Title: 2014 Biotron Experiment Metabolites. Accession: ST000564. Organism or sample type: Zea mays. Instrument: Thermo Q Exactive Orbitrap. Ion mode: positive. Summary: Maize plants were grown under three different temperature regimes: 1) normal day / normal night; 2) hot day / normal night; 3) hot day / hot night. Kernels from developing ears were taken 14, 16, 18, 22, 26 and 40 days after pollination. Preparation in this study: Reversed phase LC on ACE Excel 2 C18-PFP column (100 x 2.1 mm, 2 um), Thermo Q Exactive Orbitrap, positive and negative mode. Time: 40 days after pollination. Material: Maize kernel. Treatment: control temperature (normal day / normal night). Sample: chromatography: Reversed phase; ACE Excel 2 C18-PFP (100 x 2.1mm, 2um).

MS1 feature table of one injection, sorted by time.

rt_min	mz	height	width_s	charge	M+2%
1.00	369.030	1.6e5	13	-	-
1.00	397.043	1.6e5	13	-	-
1.00	208.031	1.5e5	11	-	-
1.00	384.055	7.4e4	11	-	-
1.01	203.564	1.6e5	11	-	-
1.02	443.123	1.0e6	8	2	-
1.02	524.150	1.1e5	7	-	-
1.02	186.024	8.8e4	11	-	-
1.02	274.062	7.2e4	8	-	-
1.03	272.567	4.3e5	12	2	-
1.03	280.051	2.8e5	12	-	-
1.03	451.110	2.0e5	7	1	-
1.04	86.026	1.9e5	5	-	-
1.04	281.052	9.0e4	11	-	-
1.04	280.553	7.4e4	10	-	-
1.05	149.961	3.8e5	14	-	-
1.05	124.040	1.3e5	5	-	-
1.05	264.077	1.1e5	12	-	-
1.05	589.129	9.1e4	10	-	-
1.05	115.015	1.9e5	14	-	-
1.05	176.034	1.1e5	14	-	-
1.05	451.611	7.6e4	8	-	-
1.06	288.079	8.4e4	10	-	-
1.06	217.068	1.8e5	16	-	-
1.06	123.595	8.5e4	8	-	-
1.08	340.102	1.9e5	9	-	-
1.08	531.065	7.6e4	4	-	-
1.09	515.092	1.3e5	5	-	-
1.09	168.014	4.9e5	13	-	-
1.09	167.972	1.8e5	13	-	-
1.10	196.009	2.0e5	13	-	-
1.10	100.033	1.5e5	13	-	-
1.11	339.076	2.0e5	7	-	-
1.11	236.150	1.6e5	11	-	-
1.11	104.136	7.2e4	6	-	-
1.11	232.013	6.9e4	8	-	-
1.11	203.151	6.3e5	6	1	-
1.11	124.040	1.3e5	3	-	-
1.11	146.993	8.8e4	14	-	-
1.12	144.998	5.3e5	12	-	-
1.12	172.993	5.1e5	12	-	-
1.12	137.024	1.0e5	7	-	-
1.12	306.997	9.4e4	5	-	-
1.12	229.975	1.9e5	8	-	-
1.12	234.954	1.5e5	8	-	-
1.12	184.977	1.0e5	8	-	-
1.13	178.993	2.4e5	7	-	-
1.13	214.002	1.0e5	9	-	-
1.13	116.511	9.0e5	8	-	-
1.13	154.003	2.9e5	6	-	-
1.13	208.997	1.6e5	7	-	-
1.13	287.052	9.6e4	5	-	-
1.13	193.035	8.1e4	7	-	-
1.14	125.516	7.7e5	7	-	-
1.14	218.981	5.8e5	8	-	-
1.14	233.946	1.1e5	8	-	-
1.15	190.987	3.3e5	8	-	-
1.15	197.004	2.3e5	8	-	-
1.15	183.005	8.4e4	5	-	-
1.15	107.505	7.2e4	8	-	-
1.16	236.055	1.0e5	11	-	-
1.16	129.018	6.9e4	8	-	-
1.17	116.048	1.0e5	15	-	-
1.17	154.518	1.0e5	7	-	-
1.18	155.994	1.1e5	12	-	-
1.18	132.978	9.6e4	9	-	-
1.18	128.987	7.7e4	10	-	-
1.18	130.982	7.8e5	9	-	-
1.18	153.998	5.7e5	10	-	-
1.18	215.016	4.2e5	8	-	-
1.18	158.977	3.7e5	9	-	-
1.18	458.163	2.9e5	11	1	-
1.18	175.024	2.1e5	8	-	-
1.18	210.061	1.8e5	8	-	-
1.19	145.513	2.5e5	8	-	-
1.19	72.082	1.9e5	13	-	-
1.19	126.067	2.1e5	12	-	-
1.19	81.521	1.9e5	7	-	-
1.20	119.090	2.3e5	13	-	-
1.21	181.993	1.3e5	10	-	-
1.21	187.058	8.5e4	9	-	-
1.21	143.045	8.3e4	13	-	-
1.21	178.049	7.8e5	11	2	-
1.21	316.160	4.1e5	20	1	-
1.21	177.980	1.7e5	133	-	-
1.21	299.134	1.3e5	20	-	-
1.21	140.030	7.7e4	106	-	-
1.23	101.060	8.0e5	25	-	-
1.23	438.194	1.5e5	12	-	-
1.24	337.090	2.9e5	13	-	-
1.24	189.051	2.7e5	11	-	-
1.24	177.030	1.5e5	11	-	-
1.24	137.081	1.2e5	18	-	-
1.24	383.086	1.2e5	11	-	-
1.24	177.039	9.4e4	9	-	-
1.25	169.044	6.8e5	10	2	-
1.25	162.076	5.2e5	11	1	-
1.25	189.557	2.2e5	10	-	-
1.25	238.092	9.7e4	10	-	-
1.26	127.076	1.3e5	3	-	-
1.27	81.521	2.1e5	5	-	-
1.30	115.029	7.8e4	8	-	-
1.30	81.521	2.0e5	3	-	-
1.30	174.992	7.3e4	7	-	-
1.31	113.024	4.6e5	294	-	-
1.31	103.521	7.4e4	7	-	-
1.33	325.043	7.0e4	15	-	-
1.34	127.076	1.3e5	6	-	-
1.34	176.092	9.5e4	6	-	-
1.35	130.087	5.6e5	12	1	-
1.35	81.521	1.8e5	1	-	-
1.35	191.049	9.5e4	6	-	-
1.36	157.993	1.3e5	117	-	-
1.37	125.024	1.6e5	102	-	-
1.37	120.024	2.2e5	75	-	-
1.38	331.149	3.3e5	5	1	-
1.38	353.132	9.2e4	5	-	-
1.38	291.105	8.0e4	14	-	-
1.40	81.521	2.1e5	3	-	-
1.40	261.058	1.0e5	11	-	-
1.41	515.145	9.1e4	8	2	-
1.41	70.013	3.9e5	32	-	-
1.42	127.076	1.2e5	3	-	-
1.43	257.060	3.8e5	9	-	-
1.43	265.046	7.3e4	8	-	-
1.44	172.977	5.2e5	8	-	-
1.44	167.972	1.5e5	7	-	-
1.44	168.052	7.6e4	7	-	-
1.45	177.956	4.1e5	7	-	-
1.45	149.961	3.3e5	7	-	-
1.45	181.993	1.7e5	7	-	-
1.45	162.992	1.7e5	7	-	-
1.45	164.030	1.7e5	6	-	-
1.45	139.019	1.1e5	7	-	-
1.45	214.988	8.5e4	6	-	-
1.45	257.562	8.1e4	7	-	-
1.45	140.002	8.0e4	7	-	-
1.45	200.972	5.5e5	42	-	-
1.45	158.977	3.9e5	7	-	-
1.45	141.014	2.7e5	7	-	-
1.45	155.974	2.3e5	7	-	-
1.45	497.148	2.3e5	9	1	-
1.45	173.985	1.2e5	7	-	-
1.45	172.019	1.0e5	7	-	-
1.45	191.972	9.9e4	4	-	-
1.45	116.986	9.6e4	7	-	-
1.45	169.009	8.0e4	7	-	-
1.45	146.019	7.9e4	5	-	-
1.45	158.013	7.9e4	7	-	-
1.45	144.981	7.9e4	6	-	-
1.45	121.008	7.7e4	8	-	-
1.45	200.996	7.7e4	67	-	-
1.46	149.003	1.2e5	7	-	-
1.46	150.969	8.6e4	7	-	-
1.46	492.193	8.3e4	10	-	-
1.50	99.056	5.1e5	331	-	-
1.50	124.040	4.4e5	9	-	-
1.50	81.521	2.6e5	3	-	-
1.50	122.072	1.8e5	21	-	-
1.50	104.054	7.7e4	7	-	-
1.51	133.032	2.0e5	7	-	-
1.51	114.030	9.2e4	174	-	-
1.51	146.030	7.4e4	303	-	-
1.52	152.054	8.4e4	6	-	-
1.53	266.115	1.8e5	20	-	-
1.53	79.520	1.3e5	42	-	-
1.56	596.172	1.9e5	11	2	-
1.59	88.526	1.4e5	33	-	-
1.60	81.521	2.0e5	3	-	-
1.61	158.044	7.5e4	10	-	-
1.62	129.053	1.3e5	9	-	-
1.63	127.076	1.2e5	2	-	-
1.63	190.013	7.9e4	7	-	-
1.64	152.057	7.6e5	7	1	-
1.64	173.523	2.7e5	10	2	-
1.65	174.039	4.3e5	8	1	-
1.65	100.033	1.5e5	38	-	-
1.65	175.028	1.5e5	6	-	-
1.67	103.539	2.2e5	6	-	-
1.67	81.521	1.7e5	7	-	-
1.67	115.047	1.4e5	7	-	-
1.67	191.000	9.9e4	7	-	-
1.67	184.058	9.5e4	8	-	-
1.68	162.076	4.2e5	8	-	-
1.68	346.038	1.0e5	10	-	-
1.68	179.049	7.8e4	10	-	-
1.68	162.008	4.6e5	285	-	-
1.68	330.073	3.4e5	10	1	-
1.68	127.076	1.2e5	1	-	-
1.69	113.060	2.4e5	249	-	-
1.70	182.528	1.8e5	8	-	-
1.71	677.199	2.0e5	15	-	-
1.71	127.076	1.2e5	2	-	-
1.71	291.105	9.1e4	12	-	-
1.72	146.093	2.7e5	8	-	-
1.73	677.700	1.1e5	14	-	-
1.74	89.035	1.3e5	326	-	-
1.76	81.521	1.9e5	5	-	-
1.76	88.526	1.3e5	29	-	-
1.76	70.013	3.3e5	9	-	-
1.77	141.072	1.1e5	42	-	-
1.78	127.076	1.2e5	139	-	-
1.79	348.070	4.9e5	14	1	-
1.80	214.026	7.5e4	9	-	-
1.82	81.521	1.8e5	2	-	-
1.84	81.521	2.0e5	3	-	-
1.87	70.013	3.5e5	7	-	-
1.87	100.033	1.3e5	10	-	-
1.89	123.014	7.5e4	51	-	-
1.90	112.051	7.0e4	23	-	-
1.91	70.013	3.5e5	11	-	-
1.94	130.050	3.8e5	9	-	-
1.95	153.064	1.9e5	9	-	-
1.95	100.033	1.6e5	5	-	-
1.95	206.102	9.4e4	10	-	-
1.95	118.964	8.6e4	2	-	-
1.97	176.055	1.3e5	9	-	-
1.97	188.092	8.5e4	11	-	-
1.97	103.539	7.5e4	7	-	-
1.99	131.082	1.3e5	10	-	-
2.00	136.508	4.2e5	10	-	-
2.00	134.005	1.6e5	9	-	-
2.01	157.021	8.9e5	9	-	-
2.01	146.015	3.3e5	8	-	-
2.01	287.980	3.2e5	9	-	-
2.01	81.521	1.7e5	2	-	-
2.01	111.008	1.3e5	8	-	-
2.01	198.038	7.5e4	7	-	-
2.02	122.511	3.7e5	9	-	-
2.02	291.951	1.8e5	9	-	-
2.02	423.008	1.3e5	6	-	-
2.02	230.981	1.3e5	8	-	-
2.02	262.998	1.2e5	8	-	-
2.02	298.969	9.0e4	10	-	-
2.03	276.987	8.4e5	9	1	-
2.03	157.013	8.2e5	8	1	5
2.03	236.999	6.8e5	9	1	-
2.03	248.992	3.4e5	9	1	-
2.03	242.982	3.2e5	9	-	-
2.03	255.009	2.7e5	9	-	-
2.03	150.055	2.5e5	6	-	-
2.03	219.967	2.3e5	9	-	-
2.03	264.964	2.1e5	9	-	-
2.03	290.983	2.0e5	9	-	-
2.03	212.509	1.9e5	6	2	-
2.03	166.026	1.9e5	6	-	-
2.03	131.516	1.5e5	7	-	-
2.03	155.020	1.5e5	8	2	-
2.03	272.008	1.1e5	9	-	-
2.03	138.055	1.1e5	16	-	-
2.03	173.988	1.1e5	9	-	-
2.03	187.489	1.1e5	10	-	-
2.03	142.098	1.0e5	242	-	-
2.03	124.508	9.8e4	8	-	-
2.03	438.981	9.7e4	6	-	-
2.03	157.523	9.2e4	9	-	-
2.03	292.978	8.2e4	8	-	-
2.03	261.009	8.0e4	9	-	-
2.03	189.005	7.9e4	6	-	-
2.03	125.000	7.7e4	8	-	-
2.03	437.973	7.5e4	5	-	-
2.03	272.972	7.0e4	8	-	-
2.03	139.003	5.0e5	8	-	-
2.03	292.959	2.4e5	9	-	-
2.03	409.020	7.7e4	6	-	-
2.04	143.010	1.7e5	9	-	-
2.04	308.021	1.5e5	5	2	-
2.04	169.069	7.9e4	6	-	-
2.06	100.033	1.4e5	8	-	-
2.11	81.521	1.9e5	3	-	-
2.14	139.050	1.3e5	8	-	-
2.14	138.055	7.2e4	4	-	-
2.16	81.521	1.9e5	4	-	-
2.17	79.520	1.5e5	91	-	-
2.19	100.033	1.6e5	37	-	-
2.20	88.526	1.4e5	26	-	-
2.21	81.521	1.8e5	3	-	-
2.21	154.993	1.5e5	66	-	-
2.21	138.055	7.9e4	3	-	-
2.25	70.013	3.4e5	12	-	-
2.25	81.521	1.9e5	4	-	-
2.26	138.055	7.5e4	2	-	-
2.28	70.013	3.8e5	4	-	-
2.28	140.962	8.4e4	306	-	-
2.29	126.055	9.0e4	4	-	-
2.29	117.946	6.8e4	277	-	-
2.30	158.972	8.8e4	299	-	-
2.31	81.521	1.9e5	6	-	-
2.31	152.947	1.8e5	251	-	-
2.31	86.097	3.8e5	8	-	-
2.34	70.013	3.0e5	2	-	-
2.39	138.055	7.0e4	5	-	-
2.39	174.992	1.2e5	9	-	-
2.39	162.076	1.2e5	13	-	-
2.39	120.021	1.2e5	8	-	-
2.39	218.958	1.1e5	203	-	-
2.39	126.055	9.1e4	10	-	-
2.40	202.986	1.3e5	7	-	-
2.40	108.513	1.2e5	8	-	-
2.41	117.518	2.1e5	7	-	-
2.41	181.009	9.5e4	7	-	-
2.42	70.013	3.6e5	6	-	-
2.42	81.521	1.8e5	2	-	-
2.43	101.024	4.2e5	7	1	-
2.44	129.026	7.1e4	6	-	-
2.50	120.024	2.3e5	21	-	-
2.52	130.087	1.1e5	32	-	-
2.53	70.013	3.3e5	3	-	-
2.55	81.521	2.2e5	4	-	-
2.55	154.993	1.6e5	20	-	-
2.56	156.042	2.9e5	248	-	-
2.58	141.159	1.6e5	7	-	-
2.60	70.013	3.5e5	8	-	-
2.60	81.521	2.2e5	3	-	-
2.61	142.962	8.9e4	304	-	-
2.61	86.097	5.7e5	8	1	-
2.64	81.521	1.7e5	2	-	-
2.64	154.993	1.5e5	1	-	-
2.65	108.043	1.0e5	11	-	-
2.70	220.935	1.0e5	253	-	-
2.72	120.024	2.1e5	4	-	-
2.73	81.521	1.7e5	5	-	-
2.74	126.055	9.5e4	17	-	-
2.78	126.055	9.2e4	6	-	-
2.80	81.521	1.7e5	4	-	-
2.81	100.033	1.5e5	40	-	-
2.81	154.993	1.6e5	13	-	-
2.82	70.013	3.8e5	19	-	-
2.85	81.521	1.7e5	3	-	-
2.92	81.521	2.0e5	2	-	-
2.92	126.055	9.3e4	4	-	-
2.97	139.050	9.0e4	3	-	-
3.02	102.034	5.7e5	64	-	-
3.02	70.013	3.5e5	2	-	-
3.02	81.521	2.4e5	2	-	-
3.02	113.035	1.7e5	40	-	-
3.02	104.524	1.3e5	1	-	-
3.02	126.055	9.1e4	11	-	-
3.05	81.521	1.7e5	1	-	-
3.06	139.050	1.8e5	7	-	-
3.06	134.987	2.2e5	258	-	-
3.07	188.054	7.8e4	9	-	-
3.10	81.521	1.8e5	2	-	-
3.11	120.024	2.2e5	42	-	-
3.14	70.013	3.2e5	4	-	-
3.14	126.055	8.4e4	1	-	-
3.17	81.521	1.7e5	7	-	-
3.18	126.055	8.1e4	2	-	-
3.19	70.013	3.2e5	3	-	-
3.21	88.526	1.2e5	83	-	-
3.24	70.013	2.8e5	3	-	-
3.26	142.959	6.8e4	312	-	-
3.26	81.521	1.9e5	6	-	-
3.31	70.013	3.1e5	4	-	-
3.34	126.055	7.8e4	5	-	-
3.36	70.013	3.1e5	2	-	-
3.36	81.521	1.8e5	6	-	-
3.36	116.948	1.1e5	273	-	-
3.44	100.033	1.4e5	5	-	-
3.45	126.055	9.1e4	22	-	-
3.47	70.013	3.2e5	3	-	-
3.49	154.993	1.7e5	49	-	-
3.49	119.034	1.0e5	13	-	-
3.51	81.521	2.1e5	3	-	-
3.52	123.045	1.6e5	22	-	-
3.53	165.055	6.3e5	14	1	-
3.54	183.085	5.3e5	9	-	-
3.55	136.076	3.5e5	9	1	-
3.55	70.013	2.6e5	4	-	-
3.56	204.063	1.3e5	9	-	-
3.57	100.033	1.3e5	7	-	-
3.60	337.081	7.8e4	11	-	-
3.61	155.047	4.7e5	12	2	-
3.61	81.521	1.5e5	3	-	-
3.61	392.189	8.0e4	12	-	-
3.62	166.555	3.9e5	11	2	-
3.62	70.013	2.9e5	10	-	-
3.62	253.128	9.7e4	13	-	-
3.64	276.113	1.9e5	12	-	-
3.64	270.155	1.4e5	11	-	-
3.66	291.084	1.5e5	14	-	-
3.69	81.521	1.5e5	3	-	-
3.72	100.033	1.4e5	55	-	-
3.75	190.002	1.6e5	224	-	-
3.75	330.060	7.6e4	12	-	-
3.76	154.993	1.8e5	35	-	-
3.76	123.056	1.4e5	49	-	-
3.79	332.561	1.2e5	24	-	-
3.81	70.013	3.0e5	2	-	-
3.81	97.008	1.9e5	253	-	-
3.81	81.521	1.9e5	4	-	-
3.88	126.055	8.1e4	8	-	-
3.90	81.521	1.5e5	3	-	-
3.90	70.013	2.8e5	7	-	-
3.90	106.993	1.7e5	258	-	-
3.92	90.948	8.2e4	277	-	-
3.95	172.952	2.0e5	225	-	-
3.95	221.092	9.8e4	9	-	-
3.95	126.055	8.0e4	4	-	-
3.96	88.526	1.1e5	7	-	-
